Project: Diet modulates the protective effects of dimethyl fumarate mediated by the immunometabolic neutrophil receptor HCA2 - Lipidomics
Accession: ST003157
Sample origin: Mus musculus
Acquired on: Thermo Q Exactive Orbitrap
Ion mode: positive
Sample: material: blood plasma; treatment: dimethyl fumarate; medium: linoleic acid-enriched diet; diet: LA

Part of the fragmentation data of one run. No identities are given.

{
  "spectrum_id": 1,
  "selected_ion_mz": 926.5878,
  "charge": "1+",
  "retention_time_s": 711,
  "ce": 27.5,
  "data": [[67.0585, 41], [75.0588, 66], [86.0966, 242], [91.9520, 382], [146.9820, 342], [234.2314, 43], [284.1779, 42], [606.8357, 52], [653.5529, 123], [675.5347, 999], [770.0248, 51], [799.5262, 395], [858.5889, 177], [883.7823, 53]]
}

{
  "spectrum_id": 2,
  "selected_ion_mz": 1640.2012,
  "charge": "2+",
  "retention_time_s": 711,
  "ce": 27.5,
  "data": [[241.5858, 92], [251.2858, 80], [353.8597, 94], [395.4824, 90], [506.6583, 103], [629.5516, 178], [651.5338, 999], [652.5393, 259], [675.5367, 281], [676.5419, 149], [775.5286, 655], [776.5398, 317], [799.5281, 136], [834.6030, 877], [835.6014, 258], [836.6287, 117], [858.6044, 152]]
}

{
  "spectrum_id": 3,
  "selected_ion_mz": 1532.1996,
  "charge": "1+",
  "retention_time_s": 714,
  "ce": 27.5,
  "data": [[184.0740, 999]]
}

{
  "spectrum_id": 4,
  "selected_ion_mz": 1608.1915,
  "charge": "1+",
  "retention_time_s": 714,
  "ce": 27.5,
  "data": [[146.9821, 587], [184.0737, 999], [185.0773, 135], [198.0887, 95], [216.9010, 70], [514.2194, 95], [613.5190, 249], [614.5177, 141], [651.5352, 548], [652.5372, 350], [737.5079, 117], [738.5104, 166], [775.5333, 218], [776.5281, 137], [796.5895, 288], [834.6039, 168], [959.0284, 136], [1073.9043, 103]]
}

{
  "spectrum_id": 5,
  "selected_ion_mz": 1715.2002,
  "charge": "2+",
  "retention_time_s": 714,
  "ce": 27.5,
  "data": [[253.6312, 54], [434.3064, 57], [629.5626, 99], [651.5358, 979], [652.5381, 386], [735.2771, 62], [775.5274, 659], [776.5307, 378], [834.6021, 999], [835.6030, 604], [862.1394, 69], [926.2921, 67], [1988.9705, 80]]
}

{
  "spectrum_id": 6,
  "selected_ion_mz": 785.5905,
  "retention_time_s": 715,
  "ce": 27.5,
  "data": [[184.0740, 999], [185.0773, 111]]
}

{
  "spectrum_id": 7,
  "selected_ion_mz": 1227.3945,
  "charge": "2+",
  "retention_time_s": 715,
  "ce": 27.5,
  "data": [[603.5317, 123], [625.5194, 454], [626.5208, 142], [629.5514, 175], [651.5344, 999], [652.5406, 270], [749.5142, 246], [775.5314, 525], [776.5323, 226], [808.5841, 386], [819.7390, 85], [834.6036, 673], [835.6060, 217], [1299.2068, 88], [1601.0599, 110], [1820.1292, 120], [1969.5446, 112], [2249.8982, 122]]
}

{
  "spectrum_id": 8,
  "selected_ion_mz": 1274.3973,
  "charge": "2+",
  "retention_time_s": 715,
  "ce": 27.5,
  "data": [[266.3619, 50], [366.1416, 56], [594.3392, 49], [629.5532, 162], [651.5335, 999], [652.5389, 268], [775.5279, 733], [776.5287, 254], [834.6008, 865], [835.6052, 269], [1391.1799, 65]]
}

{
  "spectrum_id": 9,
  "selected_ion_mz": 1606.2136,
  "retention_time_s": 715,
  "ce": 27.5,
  "data": [[146.9816, 214], [178.2962, 49], [184.0741, 999], [198.0898, 71], [211.8601, 52], [243.5971, 50], [253.3932, 60], [286.1279, 56], [306.7932, 63], [338.8757, 57], [571.5688, 67], [590.5984, 85], [651.5374, 189], [709.5239, 88], [775.5240, 94], [785.4396, 96], [834.5968, 111], [1069.1198, 78]]
}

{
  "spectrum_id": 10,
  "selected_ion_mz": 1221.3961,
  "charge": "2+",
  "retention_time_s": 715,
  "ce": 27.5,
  "data": [[216.1343, 106], [236.8142, 100], [414.1227, 113], [503.4728, 133], [591.5381, 183], [611.7109, 130], [613.5187, 267], [629.5580, 208], [651.5354, 999], [652.5388, 307], [680.7029, 187], [687.6027, 127], [737.5164, 264], [775.5315, 478], [776.5312, 200], [796.5897, 394], [834.6016, 706], [835.6038, 224]]
}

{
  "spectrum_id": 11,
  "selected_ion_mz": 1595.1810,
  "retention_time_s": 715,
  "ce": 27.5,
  "data": [[122.4764, 113], [146.9724, 98], [146.9821, 776], [182.9780, 145], [182.9964, 152], [184.0745, 999], [408.4677, 203], [599.5045, 365], [600.5074, 238], [651.5358, 619], [652.5406, 267], [775.5256, 257], [804.6984, 221], [834.6057, 247], [835.6082, 253], [989.3829, 190], [1238.6066, 259]]
}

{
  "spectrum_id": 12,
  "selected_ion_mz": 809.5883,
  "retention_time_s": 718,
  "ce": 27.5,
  "data": [[86.0967, 290], [146.9822, 729], [184.0739, 999], [185.0780, 59], [604.5375, 137], [625.5176, 57], [626.5215, 416], [750.5143, 73], [809.5882, 51]]
}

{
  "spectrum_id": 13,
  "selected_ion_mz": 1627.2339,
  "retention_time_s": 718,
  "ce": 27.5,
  "data": [[184.0738, 999], [185.0773, 132], [651.5364, 61]]
}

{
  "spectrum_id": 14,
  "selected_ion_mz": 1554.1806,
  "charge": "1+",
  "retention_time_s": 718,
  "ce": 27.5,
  "data": [[144.8769, 102], [146.9822, 745], [184.0732, 331], [216.3592, 148], [287.7561, 121], [303.4997, 127], [537.5266, 295], [625.5223, 479], [629.5612, 216], [651.5332, 935], [683.5035, 999], [709.5175, 303], [720.5724, 170], [722.1511, 193], [742.5751, 480], [775.5296, 298], [834.6030, 398], [939.7131, 191]]
}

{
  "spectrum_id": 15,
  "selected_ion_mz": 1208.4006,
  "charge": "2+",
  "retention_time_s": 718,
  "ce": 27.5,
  "data": [[563.5446, 138], [564.5452, 129], [585.5204, 83], [629.5536, 124], [651.5328, 999], [652.5396, 520], [653.5513, 82], [709.5157, 563], [710.5219, 292], [768.5886, 334], [769.5980, 239], [775.5298, 449], [776.5301, 266], [777.5312, 94], [834.6010, 507], [835.6000, 361], [836.6156, 77], [970.1458, 66]]
}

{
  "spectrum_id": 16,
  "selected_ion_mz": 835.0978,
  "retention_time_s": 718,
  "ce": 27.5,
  "data": [[86.0967, 360], [146.9822, 999], [184.0742, 90], [341.3066, 41], [491.2557, 48], [629.5524, 119], [630.5543, 44], [651.5345, 576], [652.5375, 128], [775.5304, 80]]
}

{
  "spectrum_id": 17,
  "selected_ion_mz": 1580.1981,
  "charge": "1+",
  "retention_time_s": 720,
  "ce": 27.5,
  "data": [[146.9823, 495], [182.9856, 42], [184.0735, 161], [198.0896, 107], [299.1688, 53], [343.9156, 50], [352.3810, 51], [523.3253, 73], [563.5434, 334], [585.5261, 204], [629.5523, 140], [651.5349, 999], [709.5144, 996], [733.3445, 65], [768.5909, 429], [775.5311, 438], [834.6036, 411], [1079.2720, 80]]
}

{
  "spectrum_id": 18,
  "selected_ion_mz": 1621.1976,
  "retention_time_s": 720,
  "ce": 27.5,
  "data": [[146.9824, 905], [184.0737, 564], [198.0890, 104], [603.5383, 153], [625.5186, 599], [626.5245, 364], [629.5492, 139], [651.5345, 999], [652.5385, 582], [749.5178, 206], [750.5145, 164], [775.5268, 423], [776.5303, 226], [808.5900, 337], [809.5961, 157], [824.4724, 120], [834.6089, 310], [835.6086, 142]]
}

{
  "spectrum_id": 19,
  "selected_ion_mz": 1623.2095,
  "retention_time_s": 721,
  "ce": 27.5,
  "data": [[146.9816, 180], [184.0740, 999], [185.0766, 46], [191.6774, 41], [198.0894, 44], [227.8623, 44], [230.5718, 41], [278.6099, 50], [302.7792, 42], [303.7625, 46], [409.5120, 47], [651.5347, 156], [652.5399, 139], [768.5800, 72], [775.5198, 69], [834.5997, 71], [835.6201, 57], [846.2061, 58]]
}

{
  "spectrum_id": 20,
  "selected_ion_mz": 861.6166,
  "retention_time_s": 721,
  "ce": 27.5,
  "data": [[86.0966, 190], [91.9488, 124], [91.9552, 75], [146.9818, 418], [184.0739, 999], [678.5526, 300], [682.3518, 46], [715.9612, 53]]
}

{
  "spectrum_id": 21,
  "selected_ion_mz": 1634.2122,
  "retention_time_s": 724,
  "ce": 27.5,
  "data": [[122.2815, 77], [146.9821, 521], [165.6976, 89], [184.0745, 343], [198.0891, 129], [205.9456, 114], [209.1960, 125], [233.2188, 107], [398.9965, 134], [447.6117, 112], [629.5621, 156], [651.5359, 999], [652.5446, 151], [760.5496, 141], [775.5331, 345], [834.6066, 415], [878.7360, 163], [1112.8862, 209]]
}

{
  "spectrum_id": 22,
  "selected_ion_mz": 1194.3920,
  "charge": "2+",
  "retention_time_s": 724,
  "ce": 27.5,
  "data": [[171.0046, 267], [182.4163, 261], [209.2521, 312], [231.9715, 309], [234.6471, 306], [292.8885, 307], [401.6843, 353], [625.5195, 488], [651.5319, 973], [683.5032, 899], [709.5178, 749], [775.5252, 999], [834.5928, 524], [959.7970, 457], [1978.7096, 559]]
}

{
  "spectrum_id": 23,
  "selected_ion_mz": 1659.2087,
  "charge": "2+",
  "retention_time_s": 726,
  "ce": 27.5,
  "data": [[229.8478, 152], [246.9496, 146], [337.2581, 211], [651.5400, 999], [652.5400, 284], [663.5370, 427], [664.5417, 237], [775.5306, 469], [776.5269, 311], [787.5319, 354], [834.6027, 903], [835.6049, 331], [846.6138, 301], [1524.0968, 241], [1814.0510, 219], [1957.8335, 267], [2319.5220, 258]]
}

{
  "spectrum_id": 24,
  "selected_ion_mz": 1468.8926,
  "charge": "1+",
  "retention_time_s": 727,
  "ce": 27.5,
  "data": [[119.0712, 292], [126.0555, 433], [144.0664, 318], [186.0770, 750], [204.0876, 893], [262.2532, 999], [709.4960, 361]]
}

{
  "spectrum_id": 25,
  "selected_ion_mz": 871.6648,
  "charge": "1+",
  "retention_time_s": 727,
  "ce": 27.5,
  "data": [[80.9947, 175], [91.9475, 374], [91.9536, 661], [184.0736, 999], [221.9548, 210], [278.8852, 226], [332.1947, 203], [386.8076, 213]]
}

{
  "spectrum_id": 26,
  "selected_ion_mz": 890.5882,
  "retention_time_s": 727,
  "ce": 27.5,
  "data": [[86.0969, 352], [91.9534, 423], [115.0993, 114], [132.1777, 158], [146.9821, 999], [184.0743, 232], [617.5521, 240], [639.5338, 731], [645.3717, 137], [763.5208, 251], [822.5816, 251]]
}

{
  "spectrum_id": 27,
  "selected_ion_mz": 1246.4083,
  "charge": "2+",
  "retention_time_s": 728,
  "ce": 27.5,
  "data": [[176.6239, 222], [262.2215, 279], [359.9595, 314], [435.7793, 333], [480.8789, 337], [651.5367, 999], [867.8662, 380], [904.6486, 416], [1493.2976, 427], [2196.0688, 443], [2310.2866, 577]]
}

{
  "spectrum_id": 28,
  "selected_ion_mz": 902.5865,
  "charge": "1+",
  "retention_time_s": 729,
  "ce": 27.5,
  "data": [[86.0967, 319], [146.9823, 669], [341.3074, 47], [629.5517, 161], [651.5347, 999], [775.5274, 354], [834.6018, 200]]
}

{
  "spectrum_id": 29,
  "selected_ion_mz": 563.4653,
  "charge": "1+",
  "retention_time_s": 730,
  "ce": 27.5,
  "data": [[71.0858, 65], [91.9507, 232], [95.1271, 54], [264.2681, 88], [335.2188, 62], [469.9584, 53], [563.4664, 999]]
}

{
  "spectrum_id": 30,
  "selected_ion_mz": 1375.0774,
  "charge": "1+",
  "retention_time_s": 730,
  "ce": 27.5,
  "data": [[146.9826, 951], [285.9680, 230], [449.7024, 249], [625.5199, 475], [651.5318, 999], [749.5108, 411], [775.5273, 321]]
}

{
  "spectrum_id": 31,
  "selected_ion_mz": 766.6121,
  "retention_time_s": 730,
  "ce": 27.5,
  "data": [[86.0966, 50], [91.9483, 157], [91.9548, 111], [146.9824, 73], [184.0739, 999]]
}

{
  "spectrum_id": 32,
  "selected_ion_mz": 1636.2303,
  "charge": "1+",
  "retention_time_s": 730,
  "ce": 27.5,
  "data": [[127.4052, 123], [146.9819, 312], [184.0602, 141], [184.0736, 999], [187.2448, 138], [240.4038, 173], [403.2784, 182], [452.9628, 241], [615.9127, 216], [651.5355, 452], [652.5403, 283], [1518.9701, 253]]
}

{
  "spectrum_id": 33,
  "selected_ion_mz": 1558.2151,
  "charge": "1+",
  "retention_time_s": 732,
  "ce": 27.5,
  "data": [[184.0740, 999], [208.2151, 75], [217.5370, 76], [348.3607, 81], [393.9550, 98], [481.7803, 86], [704.1801, 94]]
}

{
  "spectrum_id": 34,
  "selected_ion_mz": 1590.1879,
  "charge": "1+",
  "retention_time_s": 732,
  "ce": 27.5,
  "data": [[146.9823, 94], [153.5998, 72], [184.0737, 999], [185.0780, 82], [279.0498, 100], [291.1941, 112], [374.8195, 104], [565.8033, 119], [593.4339, 129], [622.6842, 149], [1187.2771, 157]]
}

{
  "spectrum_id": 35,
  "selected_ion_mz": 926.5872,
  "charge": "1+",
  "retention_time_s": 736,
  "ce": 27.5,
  "data": [[83.0046, 150], [86.0965, 317], [91.9489, 495], [91.9551, 336], [93.0183, 182], [146.9819, 300], [189.8727, 184], [268.7657, 161], [282.0406, 161], [380.1680, 164], [412.4663, 160], [653.5551, 193], [675.5320, 999], [772.5425, 195], [858.5879, 222], [864.1638, 188]]
}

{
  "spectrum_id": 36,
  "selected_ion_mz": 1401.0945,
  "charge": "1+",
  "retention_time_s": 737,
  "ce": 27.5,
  "data": [[146.9820, 579], [165.9309, 219], [651.5342, 999], [775.5231, 435], [834.5999, 374], [868.1008, 279], [1391.2352, 250]]
}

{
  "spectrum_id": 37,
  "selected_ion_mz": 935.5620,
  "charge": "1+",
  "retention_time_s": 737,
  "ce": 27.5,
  "data": [[91.9483, 177], [91.9544, 192], [144.9404, 101], [198.9093, 90], [286.9913, 999], [443.3969, 104], [935.5602, 245]]
}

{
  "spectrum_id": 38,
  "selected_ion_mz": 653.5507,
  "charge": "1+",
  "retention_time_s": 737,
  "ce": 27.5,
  "data": [[57.0701, 283], [71.0859, 296], [91.9525, 999], [95.0865, 353], [119.0855, 295], [653.5571, 340]]
}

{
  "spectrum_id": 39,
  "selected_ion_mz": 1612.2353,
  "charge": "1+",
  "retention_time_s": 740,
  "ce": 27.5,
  "data": [[184.0739, 999], [651.5318, 52]]
}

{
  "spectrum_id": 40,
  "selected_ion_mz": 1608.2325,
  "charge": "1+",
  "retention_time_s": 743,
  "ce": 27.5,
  "data": [[184.0740, 999], [185.0774, 68]]
}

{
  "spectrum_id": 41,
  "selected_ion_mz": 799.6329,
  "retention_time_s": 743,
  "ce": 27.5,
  "data": [[184.0740, 999], [185.0776, 255], [186.0784, 165]]
}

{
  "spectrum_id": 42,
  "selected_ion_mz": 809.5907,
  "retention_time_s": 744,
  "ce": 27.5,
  "data": [[86.0967, 120], [91.9533, 59], [146.9824, 282], [184.0739, 999], [185.0774, 75], [626.5246, 123]]
}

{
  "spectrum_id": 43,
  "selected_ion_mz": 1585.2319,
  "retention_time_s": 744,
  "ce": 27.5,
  "data": [[184.0740, 999], [185.0768, 95], [202.3995, 41], [616.4189, 60], [651.5332, 68]]
}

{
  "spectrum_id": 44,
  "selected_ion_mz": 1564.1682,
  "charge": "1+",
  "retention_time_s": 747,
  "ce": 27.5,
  "data": [[184.0739, 999], [185.0777, 52]]
}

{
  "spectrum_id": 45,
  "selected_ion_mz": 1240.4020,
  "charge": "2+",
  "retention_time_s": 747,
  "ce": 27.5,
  "data": [[341.3070, 46], [629.5541, 77], [651.5347, 999], [652.5379, 254], [775.5273, 456], [776.5285, 170], [834.6010, 553], [835.5992, 170]]
}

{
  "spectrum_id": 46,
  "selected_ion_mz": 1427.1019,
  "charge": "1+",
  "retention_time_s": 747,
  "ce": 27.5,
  "data": [[146.9822, 240], [339.7682, 83], [535.2380, 73], [629.5509, 151], [651.5326, 999], [775.5225, 323], [833.8508, 83], [834.5917, 248], [1021.6430, 85]]
}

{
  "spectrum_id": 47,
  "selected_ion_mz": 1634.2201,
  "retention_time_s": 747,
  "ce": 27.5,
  "data": [[118.8203, 52], [146.9818, 342], [146.9914, 52], [184.0739, 999], [189.4377, 58], [233.4459, 60], [281.1316, 65], [298.3571, 66], [404.6206, 99], [470.2493, 80], [639.5361, 208], [651.5323, 554], [652.5349, 107], [763.5339, 171], [775.5298, 253], [822.5993, 101], [834.6022, 207], [854.5899, 87]]
}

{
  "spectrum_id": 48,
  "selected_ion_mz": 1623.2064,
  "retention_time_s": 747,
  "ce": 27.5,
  "data": [[146.9821, 54], [184.0739, 999], [605.5460, 42], [627.5349, 55], [651.5377, 153], [652.5364, 56], [751.5318, 49]]
}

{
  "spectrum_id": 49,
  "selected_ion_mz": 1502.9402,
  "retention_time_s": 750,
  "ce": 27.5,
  "data": [[126.0555, 289], [138.0557, 204], [144.0659, 184], [168.0660, 81], [186.0764, 490], [187.0809, 125], [204.0873, 999], [205.0910, 340], [206.0920, 109], [264.2694, 585], [265.2732, 351], [266.2773, 55], [282.2815, 60], [290.0869, 112], [614.6161, 78], [630.6172, 64], [631.6185, 74], [632.6241, 92]]
}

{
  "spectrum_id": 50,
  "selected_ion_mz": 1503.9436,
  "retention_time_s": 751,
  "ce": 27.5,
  "data": [[126.0552, 260], [144.0665, 174], [168.2370, 128], [186.0768, 384], [187.0798, 160], [204.0877, 737], [205.0907, 250], [264.2690, 348], [265.2733, 377], [282.2802, 163], [471.8029, 162], [482.2467, 136], [612.4667, 139], [632.6268, 139], [740.7292, 136], [800.7941, 137], [1197.8003, 999], [1448.7208, 156]]
}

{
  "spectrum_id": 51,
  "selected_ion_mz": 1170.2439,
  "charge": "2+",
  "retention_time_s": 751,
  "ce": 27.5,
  "data": [[179.3631, 310], [236.1471, 323], [247.0654, 259], [281.0454, 244], [330.6324, 241], [538.1776, 340], [651.5383, 444], [747.4717, 317], [1197.7985, 993], [1198.8049, 999], [1359.3545, 383], [1627.3894, 435], [1631.0743, 470], [2011.6324, 443]]
}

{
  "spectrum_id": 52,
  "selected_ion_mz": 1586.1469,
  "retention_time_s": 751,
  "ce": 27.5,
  "data": [[122.0867, 50], [146.9822, 235], [177.8458, 68], [184.0738, 999], [217.2110, 69], [241.0063, 71], [260.0510, 80], [584.8049, 101], [651.5349, 869], [775.5257, 499], [816.6478, 128], [834.6041, 178], [940.7479, 117], [1020.6560, 117]]
}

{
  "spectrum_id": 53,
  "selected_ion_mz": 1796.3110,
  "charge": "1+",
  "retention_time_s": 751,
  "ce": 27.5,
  "data": [[124.3941, 44], [157.9497, 56], [184.0739, 999], [248.7694, 67], [300.9610, 78], [336.1232, 80], [336.6867, 82], [503.5399, 83], [708.6739, 92], [925.9979, 89], [1543.7750, 117]]
}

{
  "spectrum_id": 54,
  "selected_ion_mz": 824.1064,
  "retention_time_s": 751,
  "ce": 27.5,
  "data": [[86.0966, 109], [146.9821, 210], [184.0739, 999], [185.0773, 65], [640.5399, 112]]
}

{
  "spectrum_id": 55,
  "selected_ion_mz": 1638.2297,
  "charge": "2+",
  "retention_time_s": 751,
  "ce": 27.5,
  "data": [[224.5928, 306], [358.9666, 305], [410.6122, 375], [426.1034, 373], [471.5388, 380], [621.6466, 326], [631.6962, 321], [651.5370, 999], [834.6039, 821], [1199.7948, 436], [1226.3273, 380], [2023.9807, 442], [2212.4155, 603], [3006.9170, 475], [3150.3682, 490]]
}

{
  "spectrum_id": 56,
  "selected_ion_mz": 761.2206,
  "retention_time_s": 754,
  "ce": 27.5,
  "data": [[91.0576, 100], [167.0559, 98], [184.0738, 999], [185.0772, 70], [225.0436, 41], [239.0954, 71], [299.0624, 143], [300.0630, 131], [301.0600, 108], [302.0601, 42], [359.0289, 60], [360.0294, 73], [361.0270, 68], [362.0275, 50]]
}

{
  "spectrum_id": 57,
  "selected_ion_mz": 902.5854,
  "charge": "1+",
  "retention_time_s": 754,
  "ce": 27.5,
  "data": [[86.0967, 271], [91.9518, 44], [146.9821, 528], [341.3056, 80], [491.2526, 45], [629.5519, 127], [651.5342, 999], [775.5267, 327], [834.6014, 213]]
}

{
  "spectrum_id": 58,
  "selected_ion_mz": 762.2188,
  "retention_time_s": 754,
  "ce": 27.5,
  "data": [[184.0740, 999]]
}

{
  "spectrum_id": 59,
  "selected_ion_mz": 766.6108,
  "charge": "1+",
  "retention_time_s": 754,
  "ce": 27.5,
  "data": [[184.0739, 999]]
}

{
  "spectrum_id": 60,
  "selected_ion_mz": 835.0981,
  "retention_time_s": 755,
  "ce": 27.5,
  "data": [[86.0966, 442], [91.9497, 168], [91.9559, 50], [93.0704, 43], [146.9823, 999], [341.3070, 139], [491.2556, 43], [629.5480, 90], [651.5342, 857], [652.5323, 118], [775.5242, 113]]
}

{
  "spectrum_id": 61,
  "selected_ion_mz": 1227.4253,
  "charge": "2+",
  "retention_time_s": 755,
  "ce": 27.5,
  "data": [[624.5703, 631], [625.5764, 165], [629.5582, 80], [651.5350, 999], [652.5367, 305], [675.2196, 67], [721.5843, 61], [748.5648, 530], [749.5697, 151], [775.5284, 611], [776.5292, 124], [807.6368, 329], [808.6400, 105], [834.6003, 503], [835.6100, 113], [986.3529, 60], [1482.8353, 78], [1773.8253, 71]]
}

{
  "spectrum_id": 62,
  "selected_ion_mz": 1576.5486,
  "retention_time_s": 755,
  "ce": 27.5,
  "data": [[125.0000, 47], [146.9819, 55], [184.0739, 999], [185.0772, 102], [198.0892, 46], [651.5342, 161], [652.5430, 96], [775.5316, 68], [834.6056, 60], [962.7457, 40], [1197.8004, 312], [1198.8160, 215], [1460.8461, 40]]
}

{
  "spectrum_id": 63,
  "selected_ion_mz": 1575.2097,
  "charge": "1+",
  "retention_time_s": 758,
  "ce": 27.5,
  "data": [[184.0739, 999], [185.0774, 59]]
}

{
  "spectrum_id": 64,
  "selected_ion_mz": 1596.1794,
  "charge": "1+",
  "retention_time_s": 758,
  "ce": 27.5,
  "data": [[146.9823, 732], [184.0736, 179], [198.0889, 102], [579.5390, 205], [601.5197, 497], [624.5714, 419], [625.5778, 245], [627.5373, 148], [629.5559, 132], [651.5338, 999], [725.5068, 364], [748.5646, 338], [749.5673, 195], [775.5195, 337], [784.5858, 346], [807.6431, 93], [810.6046, 169], [834.6052, 293]]
}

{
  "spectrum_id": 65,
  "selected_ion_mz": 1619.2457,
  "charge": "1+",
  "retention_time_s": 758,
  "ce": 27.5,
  "data": [[133.1340, 54], [146.9819, 262], [153.8872, 43], [162.0534, 56], [236.4825, 50], [254.6589, 54], [260.9706, 53], [443.4659, 67], [624.5709, 999], [651.5308, 527], [655.0910, 74], [696.9527, 76], [748.5628, 759], [775.5314, 174], [807.6404, 285], [834.6024, 187]]
}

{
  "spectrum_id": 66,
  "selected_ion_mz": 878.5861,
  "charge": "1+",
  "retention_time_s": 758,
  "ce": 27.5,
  "data": [[86.0966, 294], [91.9497, 213], [91.9559, 67], [146.9822, 999], [164.9925, 43], [184.0734, 42], [605.5509, 277], [627.5336, 790], [751.5250, 414], [810.6038, 293]]
}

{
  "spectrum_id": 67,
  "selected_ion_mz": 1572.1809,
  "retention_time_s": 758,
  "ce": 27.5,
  "data": [[146.9822, 658], [184.0739, 999], [211.3414, 41], [289.6829, 45], [348.6562, 55], [503.0724, 61], [579.5385, 192], [601.5202, 345], [605.5543, 129], [627.5346, 439], [725.5048, 284], [751.5367, 170], [784.5826, 278], [810.6028, 296], [1137.9583, 68], [1344.9427, 84]]
}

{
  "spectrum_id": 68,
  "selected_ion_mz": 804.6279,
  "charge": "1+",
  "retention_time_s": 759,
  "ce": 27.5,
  "data": [[86.0968, 47], [184.0739, 999]]
}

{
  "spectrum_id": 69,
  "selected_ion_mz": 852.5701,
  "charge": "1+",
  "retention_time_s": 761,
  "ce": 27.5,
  "data": [[86.0967, 363], [91.9476, 70], [91.9539, 168], [146.9822, 999], [162.9565, 95], [184.0740, 705], [186.0805, 41], [239.2337, 41], [579.5362, 286], [601.5211, 509], [725.5132, 344], [784.5875, 268], [830.2604, 43]]
}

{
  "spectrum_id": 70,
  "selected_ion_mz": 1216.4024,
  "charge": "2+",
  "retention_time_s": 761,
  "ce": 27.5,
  "data": [[605.5551, 304], [625.5756, 165], [627.5323, 999], [628.5381, 418], [651.5370, 937], [652.5431, 405], [653.5416, 109], [751.5284, 947], [752.5389, 293], [775.5201, 452], [776.5476, 134], [784.5842, 111], [810.5954, 994], [811.6024, 459], [834.6067, 510], [835.6062, 288], [836.6155, 207], [2087.3906, 140]]
}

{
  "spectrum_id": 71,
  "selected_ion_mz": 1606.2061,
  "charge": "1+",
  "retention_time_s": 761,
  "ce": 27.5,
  "data": [[130.6873, 136], [146.9819, 589], [147.6476, 156], [174.4586, 153], [179.2933, 164], [184.0733, 999], [185.0781, 209], [246.4969, 172], [285.7935, 175], [380.9701, 209], [449.1713, 234], [459.0186, 220], [519.5062, 254], [534.6854, 211], [651.5359, 283], [959.0408, 244], [1482.7430, 252]]
}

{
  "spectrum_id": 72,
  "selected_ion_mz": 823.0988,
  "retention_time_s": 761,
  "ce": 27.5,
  "data": [[86.0967, 105], [91.9537, 91], [146.9822, 139], [184.0739, 999], [185.0770, 46], [639.5316, 46]]
}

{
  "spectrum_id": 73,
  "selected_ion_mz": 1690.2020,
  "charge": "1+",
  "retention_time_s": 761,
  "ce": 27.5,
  "data": [[135.8909, 260], [146.9816, 999], [159.9562, 249], [189.9663, 289], [198.2604, 235], [548.3564, 413], [612.3062, 346], [613.1065, 331], [627.5355, 476], [651.5408, 553], [652.5381, 506], [661.9080, 368]]
}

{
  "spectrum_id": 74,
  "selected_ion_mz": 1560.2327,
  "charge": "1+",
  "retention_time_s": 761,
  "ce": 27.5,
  "data": [[184.0739, 999], [341.6221, 45], [439.9957, 47], [494.6213, 50], [824.6900, 70], [877.3055, 56]]
}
